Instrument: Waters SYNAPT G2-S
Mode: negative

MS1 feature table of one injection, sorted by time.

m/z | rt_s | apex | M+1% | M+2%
319.122 | 433 | 3.1e2 | - | -
265.108 | 433 | 2.6e2 | - | -
377.233 | 434 | 9.6e2 | - | -
234.098 | 434 | 6.7e2 | - | -
411.978 | 434 | 5.9e2 | - | -
333.192 | 434 | 5.8e2 | - | -
353.234 | 434 | 5.5e2 | - | -
583.275 | 434 | 4.6e2 | - | -
349.036 | 434 | 3.6e2 | - | -
323.155 | 434 | 2.8e2 | - | -
251.130 | 434 | 2.1e2 | - | -
979.488 | 435 | 2.1e3 | - | -
195.139 | 435 | 1.6e3 | - | -
956.459 | 435 | 8.7e2 | 35 | -
277.021 | 435 | 7.8e2 | - | -
289.021 | 435 | 4.0e2 | - | -
644.243 | 435 | 1.3e2 | - | -
228.160 | 436 | 1.0e3 | - | -
240.160 | 436 | 1.0e3 | - | -
497.081 | 436 | 3.1e2 | - | -
361.165 | 436 | 2.3e2 | - | -
977.443 | 436 | 2.1e2 | - | -
582.272 | 437 | 1.2e3 | - | -
328.122 | 437 | 9.4e2 | - | -
283.061 | 437 | 7.6e2 | - | -
369.191 | 437 | 5.0e2 | - | -
555.106 | 437 | 2.8e2 | - | -
484.274 | 437 | 2.8e2 | - | -
347.066 | 437 | 2.1e2 | - | -
501.225 | 437 | 1.9e2 | - | -
226.145 | 438 | 1.8e3 | - | -
252.160 | 438 | 1.7e3 | - | -
267.066 | 438 | 1.4e3 | 20 | -
231.033 | 438 | 1.2e3 | - | -
290.143 | 438 | 8.7e2 | - | -
349.164 | 438 | 5.3e2 | - | -
500.730 | 438 | 4.3e2 | - | -
377.071 | 438 | 1.9e2 | - | -
309.173 | 438 | 1.9e2 | - | -
187.097 | 438 | 1.7e2 | - | -
341.110 | 438 | 1.5e2 | - | -
252.043 | 439 | 6.1e2 | - | -
614.210 | 439 | 1.3e2 | - | -
253.144 | 441 | 1.4e3 | 20 | -
553.102 | 441 | 1.3e3 | 31 | -
325.202 | 441 | 6.9e2 | - | -
311.222 | 441 | 5.3e2 | - | -
254.997 | 441 | 4.2e2 | - | -
575.087 | 441 | 2.9e2 | - | -
975.420 | 441 | 2.3e2 | - | -
602.194 | 441 | 1.6e2 | - | -
413.218 | 442 | 7.7e2 | - | -
526.037 | 442 | 4.2e2 | 51 | -
575.080 | 442 | 2.9e2 | - | -
377.033 | 442 | 2.8e2 | - | -
245.012 | 442 | 2.6e2 | - | -
473.151 | 442 | 1.5e2 | - | -
146.960 | 442 | 1.1e2 | - | -
455.167 | 443 | 1.1e3 | - | -
264.123 | 443 | 1.1e3 | - | -
513.071 | 443 | 1.1e3 | - | -
251.096 | 443 | 8.8e2 | - | -
353.196 | 443 | 4.8e2 | - | -
204.981 | 443 | 1.8e2 | - | -
283.061 | 444 | 1.7e3 | - | -
343.073 | 444 | 4.8e2 | - | -
309.134 | 444 | 4.5e2 | - | -
377.198 | 444 | 3.3e2 | - | -
314.050 | 444 | 2.1e2 | - | -
499.169 | 444 | 2.0e2 | - | -
895.996 | 444 | 1.4e2 | 150 | -
380.974 | 445 | 1.2e3 | - | -
258.991 | 445 | 9.3e2 | - | -
193.087 | 445 | 8.0e2 | - | -
1067.544 | 445 | 6.1e2 | - | -
1114.555 | 445 | 4.6e2 | - | -
285.040 | 445 | 4.5e2 | - | -
447.240 | 445 | 3.7e2 | - | -
353.035 | 445 | 3.1e2 | - | -
939.498 | 446 | 7.7e2 | - | -
187.134 | 446 | 2.4e2 | - | -
178.050 | 446 | 1.7e2 | - | -
364.998 | 447 | 4.7e2 | - | -
573.129 | 447 | 1.4e2 | - | -
499.306 | 448 | 1.1e3 | - | -
407.009 | 448 | 6.6e2 | - | -
215.037 | 448 | 4.8e2 | - | -
371.244 | 448 | 4.7e2 | - | -
353.124 | 448 | 4.0e2 | - | -
481.175 | 448 | 3.9e2 | - | -
353.233 | 448 | 1.6e2 | - | -
196.984 | 448 | 1.6e2 | - | -
313.238 | 449 | 8.8e2 | - | -
130.040 | 449 | 1.4e2 | - | -
307.193 | 449 | 1.4e2 | - | -
499.218 | 450 | 9.1e2 | - | -
200.498 | 450 | 2.9e2 | - | -
357.142 | 450 | 2.6e2 | - | -
233.118 | 450 | 2.5e2 | - | -
293.178 | 450 | 1.8e2 | - | -
525.034 | 452 | 1.6e3 | - | -
290.142 | 452 | 7.3e2 | 24 | -
207.069 | 452 | 5.9e2 | - | -
327.216 | 452 | 5.0e2 | - | -
400.996 | 452 | 3.6e2 | - | -
349.040 | 452 | 3.5e2 | - | -
313.061 | 452 | 3.2e2 | - | -
514.279 | 452 | 1.5e2 | - | -
299.056 | 453 | 1.2e3 | 24 | -
588.215 | 453 | 2.5e2 | - | -
433.235 | 453 | 1.8e2 | - | -
438.957 | 453 | 1.7e2 | - | -
487.234 | 453 | 1.6e2 | - | -
793.366 | 453 | 1.6e2 | - | -
370.168 | 453 | 1.5e2 | - | -
183.102 | 454 | 1.2e3 | - | -
363.181 | 454 | 1.0e3 | 33 | -
349.165 | 454 | 8.9e2 | 36 | -
547.018 | 454 | 4.0e2 | - | -
333.006 | 454 | 3.6e2 | - | -
285.078 | 454 | 2.7e2 | - | -
535.053 | 454 | 2.6e2 | - | -
471.084 | 454 | 2.4e2 | - | -
422.983 | 454 | 2.2e2 | - | -
365.033 | 455 | 8.8e2 | 27 | -
309.019 | 455 | 5.8e2 | - | -
395.206 | 455 | 4.1e2 | - | -
130.966 | 455 | 4.0e2 | - | -
314.104 | 455 | 2.1e2 | - | -
331.001 | 455 | 1.7e2 | - | -
389.268 | 456 | 6.8e2 | - | -
313.111 | 456 | 2.9e2 | - | -
309.172 | 456 | 2.6e2 | - | -
315.255 | 457 | 6.9e2 | - | -
358.132 | 457 | 3.0e2 | - | -
187.096 | 457 | 2.7e2 | - | -
400.087 | 457 | 2.2e2 | - | -
343.050 | 458 | 3.7e2 | - | -
291.196 | 458 | 2.5e2 | - | -
200.995 | 458 | 2.4e2 | - | -
189.039 | 458 | 2.4e2 | - | -
391.191 | 458 | 2.2e2 | - | -
360.146 | 458 | 2.0e2 | - | -
309.206 | 459 | 1.1e3 | 27 | -
352.184 | 459 | 1.2e2 | - | -
343.213 | 460 | 1.2e3 | - | -
615.355 | 460 | 1.1e3 | - | -
365.195 | 460 | 5.0e2 | - | -
309.101 | 461 | 1.5e3 | 15 | -
595.144 | 461 | 2.0e2 | - | -
975.425 | 461 | 1.6e2 | - | -
326.143 | 461 | 1.5e2 | - | -
228.980 | 463 | 1.3e2 | - | -
384.185 | 464 | 3.9e2 | - | -
373.163 | 464 | 3.3e2 | - | -
595.295 | 464 | 2.1e2 | - | -
371.203 | 464 | 1.8e2 | - | -
245.012 | 464 | 1.7e2 | - | -
199.996 | 465 | 7.6e2 | - | -
351.053 | 465 | 4.6e2 | - | -
275.096 | 465 | 2.7e2 | - | -
112.985 | 465 | 2.2e2 | - | -
896.495 | 465 | 2.0e2 | - | -
401.000 | 465 | 1.5e2 | - | -
280.972 | 465 | 1.5e2 | - | -
397.223 | 465 | 1.4e2 | - | -
204.981 | 465 | 1.1e2 | - | -
385.181 | 465 | 1.1e2 | - | -
301.157 | 466 | 1.7e3 | - | -
293.176 | 466 | 3.9e2 | - | -
794.393 | 466 | 2.4e2 | - | -
571.314 | 466 | 1.6e2 | - | -
296.616 | 466 | 1.3e2 | - | -
194.082 | 467 | 8.9e2 | - | -
351.180 | 467 | 7.1e2 | - | -
335.221 | 467 | 2.4e2 | - | -
173.995 | 467 | 1.1e2 | - | -
763.426 | 468 | 1.6e3 | - | -
611.090 | 468 | 1.7e2 | - | -
293.139 | 469 | 4.0e2 | - | -
487.237 | 469 | 1.8e2 | - | -
284.064 | 469 | 1.6e2 | - | -
279.124 | 470 | 2.0e2 | - | -
117.928 | 470 | 1.5e2 | - | -
268.037 | 470 | 1.4e2 | - | -
253.106 | 470 | 1.3e2 | - | -
363.018 | 471 | 1.4e3 | - | -
602.194 | 471 | 2.2e2 | - | -
414.156 | 471 | 2.1e2 | - | -
182.951 | 471 | 1.6e2 | - | -
953.439 | 472 | 1.5e3 | 44 | -
283.061 | 472 | 6.1e2 | - | -
236.096 | 474 | 7.4e2 | - | -
398.125 | 474 | 3.1e2 | - | -
173.060 | 474 | 2.3e2 | - | -
809.400 | 474 | 1.8e2 | - | -
265.145 | 475 | 2.0e3 | 18 | -
379.209 | 475 | 3.6e2 | - | -
500.216 | 475 | 3.3e2 | - | -
333.132 | 475 | 2.2e2 | - | -
